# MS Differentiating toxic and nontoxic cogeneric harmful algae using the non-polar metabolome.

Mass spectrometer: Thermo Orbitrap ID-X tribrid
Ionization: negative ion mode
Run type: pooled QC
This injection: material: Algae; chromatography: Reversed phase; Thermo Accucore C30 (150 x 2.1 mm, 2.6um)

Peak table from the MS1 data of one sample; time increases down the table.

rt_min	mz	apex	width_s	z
4.50	991.634	1.8e5	3	1
4.50	811.464	1.5e5	4	-
4.50	975.448	1.4e5	3	-
4.50	819.530	1.3e5	4	-
4.50	902.567	1.3e5	4	-
4.51	703.563	6.9e5	3	1
4.51	649.614	3.5e5	6	1
4.51	505.351	3.3e5	3	-
4.51	933.539	3.0e5	4	-
4.51	691.563	2.4e5	4	-
4.51	735.651	2.3e5	8	-
4.51	674.466	2.1e5	7	-
4.51	159.975	1.8e5	5	-
4.51	621.428	1.8e5	3	-
4.51	799.530	1.7e5	2	-
4.51	846.535	1.6e5	4	-
4.51	947.554	1.6e5	3	-
4.51	635.561	1.5e5	6	-
4.51	1386.010	1.5e5	2	-
4.51	903.636	1.4e5	3	1
4.51	707.619	1.3e5	33	-
4.51	739.516	7.5e5	3	1
4.51	586.505	5.1e5	4	1
4.51	1155.987	3.5e5	3	1
4.51	678.612	3.4e5	9	-
4.51	771.451	2.7e5	3	1
4.51	173.435	2.6e5	4	-
4.51	705.531	2.2e5	5	1
4.51	763.683	1.9e5	7	1
4.51	523.474	1.7e5	9	-
4.51	523.360	1.6e5	4	-
4.51	991.580	1.5e5	6	1
4.51	733.635	1.3e5	34	-
4.51	419.032	1.3e5	56	-
4.52	293.176	4.6e5	10	-
4.52	631.458	3.2e5	4	1
4.52	1269.950	2.9e5	5	1
4.52	1028.569	2.9e5	4	-
4.52	481.463	2.8e5	8	-
4.52	1178.955	2.0e5	4	1
4.52	621.546	1.6e5	3	-
4.52	1393.995	1.4e5	2	-
4.52	737.498	1.4e5	4	-
4.53	704.547	4.5e5	4	1
4.53	679.432	2.2e5	3	-
4.53	717.579	2.1e5	4	1
4.53	691.624	1.9e5	39	-
4.53	862.597	1.9e5	4	1
4.53	482.467	1.5e5	6	-
4.53	479.091	1.5e5	4	-
4.54	675.465	7.6e5	6	1
4.54	875.553	6.9e5	4	1
4.54	940.614	5.7e5	5	1
4.54	971.554	4.5e5	5	1
4.54	840.582	3.9e5	6	1
4.54	495.479	1.9e5	7	1
4.54	1485.101	1.9e5	4	1
4.54	762.566	1.6e5	6	-
4.54	719.656	1.3e5	9	-
4.55	240.060	5.7e5	4	-
4.55	713.532	4.4e5	4	1
4.55	1091.243	3.1e5	5	1
4.55	1297.943	2.7e5	4	1
4.55	1090.246	2.6e5	4	-
4.55	1385.071	2.3e5	5	1
4.55	166.040	2.2e5	4	-
4.55	1600.222	1.7e5	2	1
4.55	493.463	1.5e5	12	-
4.55	167.037	1.3e5	3	-
4.56	387.097	5.0e5	5	1
4.56	314.078	2.9e5	4	-
4.56	224.028	2.3e5	4	-
4.56	1089.245	2.2e5	6	-
4.56	1324.945	1.5e5	2	-
4.57	1167.260	3.6e5	6	1
4.57	953.652	1.9e5	5	1
4.58	788.545	2.5e5	6	1
4.59	555.441	2.2e5	7	1
4.59	173.436	1.9e5	5	-
4.59	965.492	1.6e5	3	-
4.59	1501.138	1.5e5	3	-
4.60	800.590	7.5e5	4	1
4.60	681.542	4.0e5	4	1
4.60	1502.087	2.0e5	3	1
4.60	1214.251	1.7e5	5	-
4.60	592.494	1.5e5	8	-
4.60	769.468	1.4e5	8	-
4.61	690.493	3.3e5	4	1
4.61	576.499	2.6e5	4	1
4.61	774.573	2.4e5	5	1
4.61	648.504	1.5e5	5	-
4.61	780.599	1.5e5	3	1
4.61	790.532	1.3e5	4	-
4.62	887.520	4.3e5	4	1
4.62	798.610	4.3e5	4	1
4.62	736.483	2.5e5	4	1
4.62	647.500	2.0e5	6	-
4.62	909.518	1.8e5	4	1
4.62	612.476	2.9e5	4	1
4.62	665.609	2.8e5	7	-
4.62	1132.627	2.4e5	5	1
4.63	707.558	4.5e5	8	1
4.63	830.564	1.5e5	6	1
4.64	727.496	4.5e5	5	1
4.64	844.571	2.8e5	5	1
4.64	742.563	2.6e5	5	1
4.64	842.555	2.4e5	4	1
4.64	774.529	1.6e5	4	-
4.64	879.578	1.3e5	4	-
4.65	703.496	4.0e5	3	1
4.65	749.492	1.7e5	3	1
4.65	901.567	1.4e5	4	1
4.66	803.528	6.7e5	4	1
4.66	644.493	3.8e5	5	1
4.66	702.508	2.7e5	6	1
4.66	759.521	2.6e5	4	1
4.66	873.498	2.2e5	3	1
4.66	802.531	1.9e5	5	-
4.66	1029.596	1.5e5	7	1
4.67	780.509	2.2e5	4	1
4.67	734.519	1.3e5	3	-
4.69	677.516	2.0e5	4	-
4.69	1094.650	1.3e5	6	1
4.70	743.532	5.5e5	5	1
4.70	760.504	4.6e5	5	1
4.70	703.527	2.6e5	4	1
4.70	673.521	2.2e5	4	-
4.70	1656.164	2.0e5	4	1
4.70	751.693	1.7e5	8	1
4.70	1311.081	1.6e5	4	1
4.70	748.514	1.4e5	4	-
4.70	689.584	1.4e5	5	1
4.70	896.699	1.4e5	6	-
4.71	1214.026	5.2e5	4	1
4.71	1242.016	3.1e5	4	1
4.71	1074.621	2.5e5	7	1
4.71	784.496	1.8e5	5	1
4.71	1337.097	1.7e5	3	1
4.71	1110.965	1.7e5	4	1
4.71	738.417	1.5e5	4	-
4.71	1213.028	1.3e5	3	-
4.71	1170.002	1.3e5	4	1
4.71	702.441	1.3e5	4	-
4.72	674.517	7.9e5	5	1
4.72	951.513	2.5e5	6	1
4.72	628.512	1.9e5	4	-
4.72	656.506	1.6e5	4	-
4.72	754.563	1.5e5	4	1
4.72	1044.564	1.5e5	5	-
4.72	704.547	1.4e5	5	-
4.73	600.453	7.8e5	5	1
4.73	692.547	5.6e5	4	1
4.73	1097.880	3.8e5	3	1
4.73	733.574	3.4e5	6	1
4.73	669.436	3.0e5	5	1
4.73	1365.057	2.4e5	3	1
4.73	1168.953	1.8e5	3	1
4.74	844.594	7.1e5	3	-
4.74	634.505	2.0e5	4	-
4.74	798.512	1.7e5	6	-
4.74	829.522	1.9e5	6	1
4.74	937.611	1.6e5	6	-
4.74	959.913	1.4e5	3	1
4.75	658.508	6.6e5	5	1
4.75	646.472	1.6e5	6	1
4.75	705.640	1.6e5	15	-
4.76	514.460	2.8e5	7	1
4.76	939.911	1.7e5	3	-
4.77	924.657	5.9e5	5	1
4.77	565.456	4.7e5	5	1
4.77	769.547	4.5e5	8	1
4.77	823.482	2.1e5	6	-
4.78	1161.976	6.4e5	4	1
4.78	789.529	1.9e5	4	1
4.79	676.484	7.9e5	6	-
4.79	709.505	7.0e5	4	1
4.79	752.515	5.0e5	5	-
4.79	699.476	4.7e5	5	1
4.79	649.614	3.2e5	11	1
4.79	867.545	3.0e5	6	1
4.79	963.626	3.0e5	5	1
4.79	684.524	2.9e5	8	1
4.79	795.563	2.9e5	6	1
4.79	627.464	2.9e5	6	1
4.79	654.531	2.3e5	5	1
4.79	159.975	2.3e5	7	-
4.79	686.477	2.1e5	4	-
4.79	1085.945	1.7e5	3	1
4.79	563.504	1.5e5	5	-
4.80	855.537	4.4e5	6	1
4.80	917.544	3.7e5	5	1
4.80	856.579	1.5e5	4	-
4.80	1325.973	1.3e5	3	1
4.80	174.956	1.3e5	11	-
4.81	745.468	3.0e5	6	1
4.81	1124.660	2.2e5	4	1
4.81	633.473	1.8e5	4	1
4.81	567.510	1.7e5	4	-
4.81	1249.942	1.5e5	4	-
4.82	636.521	8.4e5	6	1
4.82	975.955	5.8e5	3	1
4.82	830.592	3.3e5	6	1
4.82	661.614	3.2e5	6	1
4.82	979.667	1.4e5	4	1
4.83	843.527	3.6e5	4	1
4.83	792.655	2.9e5	6	1
4.83	663.629	2.8e5	5	1
4.83	842.555	1.7e5	6	-
4.83	693.640	1.6e5	6	-
4.84	702.500	5.2e5	4	-
4.84	704.508	2.8e5	4	1
4.84	513.457	2.2e5	5	-
4.84	659.489	1.8e5	4	1
4.84	549.490	1.7e5	4	-
4.84	844.571	1.7e5	4	1
4.84	649.460	1.4e5	4	-
4.85	566.478	7.2e5	4	1
4.85	637.461	3.0e5	5	1
4.85	341.004	1.9e5	29	-
4.85	581.457	1.9e5	4	1
4.85	626.492	1.5e5	5	-
4.85	593.082	1.4e5	13	2
4.86	791.652	5.7e5	4	-
4.86	248.961	4.4e5	9	-
4.86	857.594	2.0e5	11	-
4.86	1035.643	3.0e5	8	1
4.86	771.484	2.5e5	6	1
4.86	677.515	2.0e5	5	1
4.87	903.582	4.7e5	5	1
4.87	729.531	2.1e5	6	1
4.87	825.566	1.9e5	4	1
4.87	847.561	1.5e5	6	1
4.89	204.989	1.5e5	31	-
4.90	606.510	1.7e5	4	-
4.90	829.543	1.4e5	4	-
4.92	750.529	2.7e5	6	1
4.93	1013.550	2.8e5	6	1
4.93	1107.703	2.2e5	7	1
4.93	212.911	2.1e5	10	-
4.93	1206.862	1.5e5	5	1
4.94	624.520	6.8e5	4	1
4.94	692.508	2.6e5	5	1
4.94	738.498	2.0e5	5	1
4.94	614.492	1.9e5	4	1
4.94	971.555	1.8e5	4	1
4.94	323.013	1.8e5	43	-
4.95	992.635	3.3e5	14	-
4.95	239.060	2.2e5	9	-
4.95	810.276	1.3e5	5	-
4.96	721.468	3.0e5	6	1
4.96	437.023	1.6e5	30	-
4.96	1201.942	1.4e5	4	1
4.97	652.484	4.8e5	4	-
4.97	299.099	4.7e5	41	-
4.98	627.465	1.7e5	6	1
4.98	1397.327	1.6e5	6	1
4.98	870.548	3.9e5	6	1
4.98	938.536	1.4e5	7	1
4.99	855.537	3.8e5	6	1
5.00	580.494	5.6e5	5	1
5.00	699.476	2.2e5	6	1
5.00	679.624	2.1e5	23	-
5.00	709.505	1.9e5	6	1
5.00	923.525	1.6e5	6	1
5.01	753.512	7.8e5	5	1
5.01	823.482	2.3e5	4	1
5.01	700.492	1.4e5	4	1
5.02	991.631	4.1e5	15	-
5.02	622.586	2.7e5	8	1
5.02	752.516	1.7e5	6	-
5.02	663.629	1.7e5	8	-
5.02	795.484	1.3e5	4	-
5.03	727.496	7.6e5	6	1
5.03	373.010	2.3e5	35	-
5.03	563.504	1.9e5	8	1
5.03	726.500	1.7e5	6	-
5.04	739.516	2.2e5	4	1
5.05	783.563	7.1e5	6	1
5.05	955.667	2.2e5	6	1
5.06	799.558	2.5e5	7	1
5.06	814.561	1.9e5	5	1
5.06	341.145	1.5e5	28	-
5.07	999.534	3.6e5	6	1
5.07	659.489	2.7e5	3	-
5.07	716.524	2.6e5	6	1
5.07	989.713	2.0e5	7	-
5.07	706.563	1.9e5	3	1
5.07	773.467	1.6e5	4	-
5.07	649.460	1.4e5	2	-
5.07	770.487	1.3e5	5	-
5.08	702.500	8.2e5	4	-
5.08	771.484	5.3e5	4	1
5.08	635.598	3.9e5	4	1
5.08	1301.974	2.6e5	3	1
5.08	1013.550	2.4e5	3	1
5.08	921.575	2.3e5	5	1
5.08	655.515	2.2e5	4	1
5.08	993.647	1.8e5	17	-
5.08	818.592	1.6e5	4	1
5.08	886.572	1.3e5	3	-
5.09	605.587	2.5e5	4	-
5.09	1045.681	1.3e5	16	1
5.10	809.579	4.1e5	5	1
5.10	677.584	3.0e5	5	1
5.10	988.710	2.7e5	8	-
5.10	1005.683	2.7e5	4	1
5.10	787.558	1.3e5	4	1
5.10	165.041	4.7e5	6	-
5.10	240.060	3.1e5	5	-
5.10	387.097	1.6e5	4	-
5.10	315.075	1.6e5	5	-
5.11	1288.269	7.6e5	4	1
5.11	1287.269	5.8e5	4	-
5.11	801.565	3.9e5	6	1
5.11	1164.264	3.8e5	4	1
5.11	703.599	3.1e5	5	1
5.11	355.019	2.0e5	40	-
5.11	314.078	1.9e5	5	-
5.11	1190.281	1.4e5	3	1
5.12	223.029	8.2e5	5	-
5.12	1163.264	3.3e5	4	-
5.12	226.995	1.4e5	33	-
5.13	1199.289	1.6e5	5	1
5.13	259.002	1.5e5	36	-
5.14	844.608	2.6e5	5	1
5.15	779.652	3.1e5	4	1
5.15	769.547	1.4e5	5	1
5.16	423.007	1.5e5	38	-
5.17	729.512	4.0e5	6	1
5.17	774.465	1.8e5	4	1
5.17	1080.698	1.7e5	5	1
5.18	805.668	5.5e5	5	1
5.18	660.488	4.3e5	6	1
5.18	345.104	2.3e5	32	-
5.18	291.008	1.5e5	34	-
5.18	951.592	1.4e5	9	1
5.18	855.559	1.3e5	3	1
5.20	1227.670	4.8e5	6	1
5.20	613.331	1.3e5	4	2
5.21	785.566	6.0e5	5	1
5.21	753.555	2.0e5	3	1
5.21	686.503	1.9e5	5	1
5.21	853.554	1.6e5	4	1
5.22	653.480	3.7e5	4	1
5.22	695.503	3.1e5	4	1
5.22	627.464	2.8e5	5	1
5.22	584.525	6.2e5	5	1
5.22	649.514	5.0e5	4	1
5.22	639.484	2.2e5	9	1
5.23	1018.661	7.1e5	4	1
5.23	642.531	5.9e5	4	1
5.23	749.534	3.3e5	5	1
5.23	571.497	2.9e5	4	1
5.23	719.656	2.4e5	8	1
5.23	511.485	1.9e5	4	-
5.23	994.650	1.6e5	16	1
5.23	411.384	1.5e5	9	-
5.23	981.524	1.3e5	4	1
5.23	1086.648	1.3e5	5	1
5.24	665.500	8.6e5	4	1
5.24	1066.655	7.0e5	4	1
5.24	1279.973	3.9e5	3	1
5.24	731.594	2.0e5	3	1
5.24	940.645	1.8e5	7	1
5.24	638.536	1.8e5	4	1
5.24	844.571	1.3e5	6	-
5.25	1253.974	6.7e5	4	1
5.25	1252.977	2.0e5	4	-
5.25	855.636	1.7e5	3	1
5.25	667.515	1.6e5	5	-
5.25	625.460	1.5e5	4	-
5.25	1225.981	1.5e5	3	1
5.25	705.640	1.3e5	6	-
5.27	736.535	4.8e5	3	1
5.27	1490.057	3.3e5	4	1
5.27	1115.609	1.4e5	5	1
5.27	507.479	1.4e5	4	-
5.28	658.518	3.8e5	3	1
5.28	764.581	2.6e5	6	1
5.28	1859.205	2.3e5	4	1
5.28	970.524	1.8e5	5	-
5.28	1626.109	1.5e5	3	1
5.28	1177.724	1.5e5	4	1
5.28	969.557	1.4e5	4	-
5.29	747.484	6.3e5	4	1
5.29	1577.079	3.8e5	3	1
5.29	173.435	2.7e5	4	-
5.29	1700.096	2.5e5	4	1
5.29	746.487	2.0e5	4	-
5.29	1542.026	1.7e5	3	1
5.29	945.203	1.3e5	3	-
5.30	1089.504	2.1e5	6	-
5.31	943.501	8.0e5	6	1
5.31	782.525	3.7e5	4	1
5.31	1836.062	2.6e5	4	1
5.31	997.519	2.2e5	8	1
5.31	1685.085	1.7e5	4	1
5.32	1382.771	3.0e5	6	1
5.32	1570.037	2.7e5	4	1
5.32	1132.826	1.7e5	6	1
